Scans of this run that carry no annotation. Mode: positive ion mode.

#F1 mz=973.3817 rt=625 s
163.0384 165
325.0912 391
326.0940 90
485.2564 565
486.2610 223
503.2621 999
504.2715 291
505.2650 82
631.3281 72
809.3234 62

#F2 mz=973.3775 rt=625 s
147.0600 47
163.0420 125
325.0870 428
485.2498 687
486.2530 161
503.2656 999
504.2670 238
505.2684 50
631.3115 64
809.3401 55

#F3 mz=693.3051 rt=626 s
93.0663 54
95.0839 98
109.0634 64
123.0829 89
133.0652 145
137.0611 147
151.0759 999
152.0807 72
497.2379 73
507.2266 56

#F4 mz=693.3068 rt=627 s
93.0699 86
105.0687 73
109.0639 78
123.0811 106
133.0632 114
137.0545 100
151.0758 999
152.0766 100
397.1293 75
497.2881 65

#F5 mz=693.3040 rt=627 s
105.0700 65
123.0820 142
133.0618 182
137.0578 66
151.0768 999
152.0806 109
383.1922 50
397.1333 43
497.2576 86
507.2361 133

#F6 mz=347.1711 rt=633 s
109.1014 288
187.0406 165
189.0561 832
203.0702 157
207.0663 369
215.1075 201
231.0725 185
243.1053 255
311.1606 485
329.1785 999

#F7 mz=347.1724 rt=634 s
109.0991 348
127.1118 238
189.0542 970
203.0707 253
207.0676 447
221.0836 192
283.1681 184
311.1644 421
329.1758 999
330.1756 319

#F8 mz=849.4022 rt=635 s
127.1124 55
329.1725 113
347.1854 999
348.1910 360
365.1896 125

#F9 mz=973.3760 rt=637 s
163.0405 167
325.0923 418
326.0948 109
467.2502 87
485.2516 942
486.2621 433
503.2655 999
504.2659 296
647.2850 85
649.3200 170

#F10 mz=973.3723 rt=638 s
163.0380 170
309.0957 74
325.0898 529
467.2397 83
485.2587 701
486.2501 282
487.2495 101
503.2669 999
504.2676 403
649.3004 85

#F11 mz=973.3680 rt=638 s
163.0387 180
325.0880 448
326.0890 78
485.2565 710
486.2613 170
503.2641 999
504.2711 253
510.2221 74
631.2880 80
649.3862 67

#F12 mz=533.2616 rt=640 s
181.0532 105
203.0714 161
221.0819 999
222.0873 73
287.1987 73
315.1992 278
316.1982 117
333.2057 886
334.2087 152
351.2125 75

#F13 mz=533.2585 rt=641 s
181.0495 118
203.0687 157
207.0671 114
221.0799 999
222.0867 114
315.1947 300
316.1971 74
333.2039 799
334.2081 200
351.2131 83

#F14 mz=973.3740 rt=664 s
163.0435 103
325.0945 354
325.1644 81
485.2517 999
486.2607 261
493.2183 85
631.3124 181
632.3157 90
673.2932 163
674.2880 96

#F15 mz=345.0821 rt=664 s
92.0686 32
151.0745 42
195.1032 37
221.0737 44
231.1268 46
255.1282 33
329.0733 49
330.0730 999
331.0818 148

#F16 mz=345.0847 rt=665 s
168.0133 23
299.0851 30
301.0810 23
329.0681 45
329.1767 21
330.0754 999
331.0774 147
331.1388 38
332.0768 21

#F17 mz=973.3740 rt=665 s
163.0376 81
325.0894 335
326.0924 57
485.2567 999
486.2583 267
493.2204 70
631.3124 132
632.3238 60
647.2923 75
673.2971 80

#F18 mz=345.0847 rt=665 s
329.0652 40
330.0740 999
331.0764 179
332.0772 36

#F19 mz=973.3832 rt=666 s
163.0384 92
309.0959 65
325.0936 259
471.1638 51
485.2551 999
486.2573 322
631.3090 118
632.3184 92
647.2972 54
673.2911 107

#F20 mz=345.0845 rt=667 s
169.0144 20
329.0681 37
330.0745 999
331.0779 159
332.0772 23

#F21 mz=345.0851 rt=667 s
329.0666 34
330.0737 999
331.0762 186
332.0788 26

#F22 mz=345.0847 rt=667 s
169.0129 21
315.0492 22
329.0657 41
330.0739 999
331.0775 169

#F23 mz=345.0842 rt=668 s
329.0666 30
330.0735 999
331.0779 158

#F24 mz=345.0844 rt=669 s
329.0660 34
330.0739 999
331.0774 173
332.0812 20

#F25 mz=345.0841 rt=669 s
329.0666 34
330.0740 999
331.0771 171
332.0774 26

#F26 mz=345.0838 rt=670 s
329.0657 35
330.0744 999
331.0775 169
332.0784 24

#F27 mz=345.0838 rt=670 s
329.0670 33
330.0739 999
331.0777 176
332.0789 21

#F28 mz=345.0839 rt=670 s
329.0665 33
330.0734 999
331.0766 156

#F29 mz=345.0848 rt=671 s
329.0668 34
330.0741 999
331.0772 169

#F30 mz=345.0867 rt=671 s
329.0663 34
330.0739 999
331.0778 171
332.0786 23

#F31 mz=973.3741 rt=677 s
163.0400 170
325.0916 439
359.1129 256
493.2276 999
494.2244 395
511.2332 866
512.2432 337
657.2869 609
658.2939 295
673.2994 246

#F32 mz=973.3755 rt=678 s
163.0403 151
325.0956 216
359.1121 197
493.2237 999
494.2245 270
511.2304 861
512.2334 358
657.2926 543
658.2897 177
673.2886 150

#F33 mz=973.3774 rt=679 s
163.0399 162
325.0933 172
485.2566 161
493.2250 999
494.2238 317
511.2313 883
512.2369 268
657.2897 488
658.2922 167
673.2927 172

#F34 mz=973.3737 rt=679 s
163.0397 165
325.0926 203
485.2519 293
493.2211 999
494.2237 237
511.2320 870
512.2433 282
657.2877 536
658.3007 196
673.2861 201

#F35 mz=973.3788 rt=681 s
163.0425 279
325.0939 254
485.2505 503
493.2221 874
494.2262 308
511.2328 999
512.2383 365
657.2861 582
658.2950 173
673.2914 173

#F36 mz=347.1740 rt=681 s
189.0540 99
201.0584 78
203.0731 150
215.0598 71
221.0812 135
259.1619 72
330.0740 999
331.0757 552
332.0742 162
345.0977 653

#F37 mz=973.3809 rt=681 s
163.0386 444
325.0910 473
485.2474 522
493.2203 999
494.2245 242
511.2323 941
512.2346 234
657.3021 441
658.2955 231
673.2740 183

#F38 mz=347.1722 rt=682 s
69.0703 62
189.0520 89
201.0545 56
203.0677 210
221.0827 73
229.0931 93
330.0744 999
331.0782 546
332.0750 122
345.0963 596

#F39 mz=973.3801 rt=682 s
163.0374 622
325.0915 461
485.2573 578
493.2243 999
494.2311 221
511.2321 818
512.2357 384
655.2891 207
657.2993 371
673.3000 191

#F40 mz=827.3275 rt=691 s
130.0485 121
163.0420 175
177.0471 57
325.0936 437
326.1025 54
355.1168 129
467.2397 112
485.2530 999
486.2575 195
487.2631 74

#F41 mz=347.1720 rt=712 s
69.0712 205
93.0689 131
145.0652 155
173.0593 210
219.0652 999
220.0665 124
229.1230 481
230.1234 166
237.0767 176
329.1748 155

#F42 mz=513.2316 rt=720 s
135.1247 101
201.0553 111
207.0628 92
257.1120 117
259.2033 198
313.1838 999
314.1819 227
351.2479 170
389.1233 100
403.1497 95

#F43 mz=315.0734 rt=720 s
69.0771 43
145.0926 34
159.0809 35
168.0042 59
191.0666 57
299.6889 28
300.0651 999
300.2047 33
301.0667 166
302.0711 58

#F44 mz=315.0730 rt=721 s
168.0055 51
300.0634 999
301.0655 158

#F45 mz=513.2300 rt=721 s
81.0346 83
189.0578 263
203.0712 133
207.0595 77
217.0853 113
245.1147 85
313.1812 999
314.1837 214
351.2550 104
389.1363 82

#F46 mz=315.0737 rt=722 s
168.0057 43
300.0630 999
301.0659 156
302.0695 26

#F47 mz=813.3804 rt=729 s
109.1012 66
207.0657 186
233.0808 53
235.0974 72
273.1118 163
311.1639 61
329.1747 999
330.1777 204
347.1873 111
389.1957 203

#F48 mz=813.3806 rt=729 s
109.1016 55
207.0654 181
233.0820 59
235.0971 63
273.1122 167
311.1637 59
329.1749 999
330.1786 195
347.1873 102
389.1960 184

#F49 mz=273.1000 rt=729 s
169.0989 82
181.1000 97
184.0911 134
187.0718 138
199.1109 357
209.0984 92
213.0498 166
227.1017 230
255.1046 999
256.1061 233

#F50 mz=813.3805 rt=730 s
109.1021 58
207.0660 189
233.0788 57
235.0968 61
273.1109 171
311.1660 65
329.1744 999
330.1771 192
347.1848 109
389.1954 195

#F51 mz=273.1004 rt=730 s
181.0922 91
184.0851 82
187.0711 102
199.1147 283
200.1235 61
209.0956 80
213.0539 155
227.1065 300
255.1022 999
256.1049 79

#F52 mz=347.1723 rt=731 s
69.0694 150
189.0542 999
190.0558 205
201.0545 127
205.0530 148
207.0684 576
223.0535 135
285.1853 131
311.1602 404
329.1781 299

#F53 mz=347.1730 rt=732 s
69.0713 143
109.1002 209
189.0542 999
190.0580 166
203.0696 142
207.0665 610
221.0793 138
269.1203 150
311.1645 432
329.1771 291

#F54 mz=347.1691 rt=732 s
69.0690 141
189.0544 999
201.0542 176
203.0700 166
205.0514 139
207.0670 717
221.0768 116
255.0995 171
311.1657 299
329.1708 145

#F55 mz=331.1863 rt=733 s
67.0540 999
79.0548 399
95.0858 372
107.0857 996
189.0902 306
207.1010 698
227.1035 259
255.1019 999
256.1072 323
312.1664 254

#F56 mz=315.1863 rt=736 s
69.0670 57
147.0813 76
159.0814 106
163.0401 37
168.0052 61
191.0712 64
203.0733 42
205.0788 44
300.0635 999
301.0656 224

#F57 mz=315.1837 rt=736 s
147.0823 60
159.0823 64
161.0939 63
163.0449 35
168.0094 44
173.0924 45
203.0744 38
215.1448 44
300.0633 999
301.0678 145

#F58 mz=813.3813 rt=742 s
109.1016 79
207.0647 194
233.0832 56
235.0964 66
273.1115 249
274.1146 58
329.1745 999
330.1780 225
347.1884 156
389.1961 184

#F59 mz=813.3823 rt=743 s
109.1017 59
207.0649 200
235.1000 53
273.1119 235
274.1210 50
311.1636 81
329.1746 999
330.1780 193
347.1871 176
389.1946 168

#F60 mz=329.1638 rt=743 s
95.0857 239
109.1010 222
189.0545 228
199.1132 161
203.0684 203
227.1066 302
229.1210 176
255.0998 999
256.1039 241
311.1664 643

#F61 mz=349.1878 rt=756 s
69.0714 162
187.0375 132
189.0545 999
190.0603 141
201.0548 150
203.0678 558
207.0663 711
221.0828 203
229.0842 189
313.1860 189

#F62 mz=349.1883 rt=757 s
69.0689 241
187.0372 128
189.0544 999
190.0580 114
203.0699 501
207.0658 631
221.0810 252
229.0847 132
313.1806 122
331.1864 128

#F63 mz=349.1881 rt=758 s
69.0695 180
187.0402 117
189.0544 999
190.0595 132
201.0558 118
203.0696 529
207.0659 604
221.0810 233
229.0871 118
313.1781 106

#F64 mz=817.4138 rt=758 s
207.0663 700
208.0666 95
331.1895 229
332.2027 41
349.2023 999
350.2035 231
351.2115 47

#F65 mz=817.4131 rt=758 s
207.0656 543
208.0670 79
331.1906 211
332.1982 35
349.2011 999
350.2068 187
351.2100 29

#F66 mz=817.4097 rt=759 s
207.0658 580
208.0677 67
331.1916 191
332.1952 44
349.2020 999
350.2051 203

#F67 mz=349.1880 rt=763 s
69.0697 143
187.0383 133
189.0547 999
190.0584 136
201.0541 169
203.0707 480
207.0650 670
221.0803 226
229.0868 136
331.1889 152

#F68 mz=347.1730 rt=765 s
69.0692 226
189.0555 999
201.0538 194
203.0703 471
207.0659 695
217.0875 109
221.0797 259
293.1544 106
313.1817 119
331.1956 106

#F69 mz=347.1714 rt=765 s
69.0705 219
187.0402 124
189.0552 999
201.0571 128
203.0721 514
207.0650 653
221.0819 238
311.1648 110
313.1774 162
331.1906 123

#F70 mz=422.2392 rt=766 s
95.0855 173
213.1253 342
233.1437 127
267.1676 148
285.1827 160
295.1670 126
313.1803 999
314.1787 192
345.2239 136
355.1933 391

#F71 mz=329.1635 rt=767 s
187.0739 117
189.0554 82
199.1115 96
213.0900 68
227.1060 285
229.1209 64
245.0827 64
255.1017 999
256.1094 77
311.1625 129

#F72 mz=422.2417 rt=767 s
191.1052 330
213.1307 179
233.1207 273
285.1866 272
295.1723 126
313.1810 999
314.1808 353
331.1915 78
345.2010 98
355.1930 284

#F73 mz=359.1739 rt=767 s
93.0706 999
94.0732 138
121.0680 123
189.0908 203
191.0678 145
205.0874 217
207.1005 376
231.1019 223
271.1367 200
299.1716 211

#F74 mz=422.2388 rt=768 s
191.1088 233
213.1268 204
233.1308 90
285.1878 123
295.1737 160
313.1784 999
314.1863 121
327.1905 81
331.1943 111
355.1985 169

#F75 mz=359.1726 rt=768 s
91.0539 111
93.0699 999
94.0717 110
121.0652 154
189.0913 146
205.0866 124
207.1022 254
217.0868 116
231.1017 152
245.1198 111

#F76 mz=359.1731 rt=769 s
91.0553 92
93.0702 999
94.0719 98
121.0646 136
205.0880 104
207.1012 309
217.0881 137
231.1019 135
245.1159 157
271.1334 107

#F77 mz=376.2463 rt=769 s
95.0850 283
191.0709 652
209.1236 355
271.1331 189
292.2031 604
293.1847 931
294.1862 243
302.1868 999
303.1942 232
358.2585 267

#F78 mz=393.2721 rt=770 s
93.0689 101
121.0644 38
153.0938 34
207.1027 117
245.1192 38
271.1299 51
345.1708 50
359.1877 111
376.2613 999
377.2631 267

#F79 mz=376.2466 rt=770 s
191.0670 171
209.1295 402
275.1774 137
292.2021 740
293.1932 551
294.1886 144
302.1844 999
303.1922 198
358.2613 134
359.2540 106

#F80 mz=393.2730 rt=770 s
93.0704 88
207.1026 90
245.1161 29
271.1328 32
299.1580 35
345.1710 33
359.1861 107
376.2600 999
377.2603 266
378.2654 32

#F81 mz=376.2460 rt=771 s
208.1466 90
209.1306 285
218.1274 88
275.1748 159
292.2028 735
293.1884 786
294.1936 123
302.1860 999
303.1905 154
358.2426 133

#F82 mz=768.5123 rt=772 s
331.1932 24
376.2598 999
376.4644 29
377.2675 179
378.2565 35
393.2864 755
394.2871 254
395.2804 31
444.3567 22
465.3206 23

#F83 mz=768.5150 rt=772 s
376.2593 999
376.4079 43
377.1342 26
377.2677 267
378.2643 30
393.2849 801
394.2842 161
395.2809 37
544.7471 22

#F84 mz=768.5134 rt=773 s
376.2605 999
377.2617 225
378.2737 42
393.2870 839
394.2861 274

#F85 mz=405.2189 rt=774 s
191.1017 308
205.0855 154
213.1279 326
255.1321 135
267.1743 119
285.1861 590
295.1593 113
297.1819 120
313.1792 999
314.1833 310

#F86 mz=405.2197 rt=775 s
191.1034 224
203.1074 86
205.0904 97
213.1254 336
285.1872 312
286.1857 85
295.1652 140
313.1786 999
314.1843 221
387.2197 96

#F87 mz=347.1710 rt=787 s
69.0699 235
189.0568 999
201.0506 159
207.0694 716
219.0634 304
221.0789 174
229.0872 228
243.0986 162
313.1765 244
329.1783 171

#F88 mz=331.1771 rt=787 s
69.0700 357
189.0554 999
201.0572 243
203.0717 500
207.0712 423
215.0728 185
229.0841 538
231.1034 178
231.1403 179
313.1771 563

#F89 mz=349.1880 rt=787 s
69.0706 130
189.0554 999
190.0627 133
201.0563 251
203.0694 141
207.0666 907
219.0656 280
231.1028 180
257.1164 145
313.1831 193

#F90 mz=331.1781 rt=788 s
69.0690 387
177.0534 273
189.0564 999
201.0546 315
203.0712 412
207.0654 664
221.0807 450
229.0885 699
247.0968 234
313.1788 563

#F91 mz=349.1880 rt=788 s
189.0547 999
190.0579 122
201.0574 188
203.0711 153
207.0662 845
208.0695 113
219.0657 173
229.0840 119
257.1136 137
313.1813 189

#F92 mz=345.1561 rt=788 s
81.0705 264
109.1006 282
189.0549 999
201.0526 414
203.0690 206
207.0682 323
229.0862 340
269.1170 565
309.1511 559
327.1601 536

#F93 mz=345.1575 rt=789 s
81.0707 237
109.1012 395
189.0549 999
201.0526 357
207.0666 670
229.0882 305
231.1029 231
269.1161 598
309.1470 743
327.1586 488

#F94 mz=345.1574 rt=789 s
81.0687 250
109.1021 423
189.0543 999
201.0549 346
207.0650 561
229.0881 356
231.1000 300
269.1176 704
309.1487 791
327.1586 562

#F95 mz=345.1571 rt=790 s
109.1008 328
189.0557 999
201.0555 289
207.0669 489
229.0877 246
231.0974 256
269.1195 523
287.1298 236
309.1501 560
327.1583 448

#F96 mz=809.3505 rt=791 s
109.1012 41
207.0655 209
287.1289 190
288.1321 43
309.1500 75
327.1601 581
328.1652 123
345.1695 999
346.1742 241
347.1826 35

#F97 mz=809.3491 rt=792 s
109.1012 38
207.0651 226
287.1276 172
288.1325 42
309.1482 75
327.1597 555
328.1623 113
345.1699 999
346.1754 180
405.1949 35

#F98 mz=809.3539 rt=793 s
109.1003 49
207.0639 251
287.1262 218
288.1335 42
309.1499 62
327.1589 605
328.1631 136
329.1655 41
345.1705 999
346.1746 214

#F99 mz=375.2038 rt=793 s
67.0544 294
83.0482 882
95.0499 999
133.0983 130
173.1279 146
177.1291 164
191.1436 321
201.1301 525
297.1857 122
315.1957 332

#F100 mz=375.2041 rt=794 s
67.0536 195
83.0498 539
95.0499 999
113.0975 105
119.0839 113
177.1238 109
191.1410 136
201.1265 567
297.1864 151
315.1981 288

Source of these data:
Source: Eremophila decipiens
Instrument: micrOTOF-Q II
Preparation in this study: Leaf material extracted (weight normalised), 50% acetonitrile extract, LC-MS/MS on micrOTOF-Q II, used for feature-based molecular networking.
Study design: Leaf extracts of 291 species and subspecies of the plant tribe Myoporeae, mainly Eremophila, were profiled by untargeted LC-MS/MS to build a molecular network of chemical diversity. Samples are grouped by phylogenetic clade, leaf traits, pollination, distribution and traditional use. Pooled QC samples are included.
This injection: phylogenetic clade: h14; setting: eremean; material: leaf extract
Title: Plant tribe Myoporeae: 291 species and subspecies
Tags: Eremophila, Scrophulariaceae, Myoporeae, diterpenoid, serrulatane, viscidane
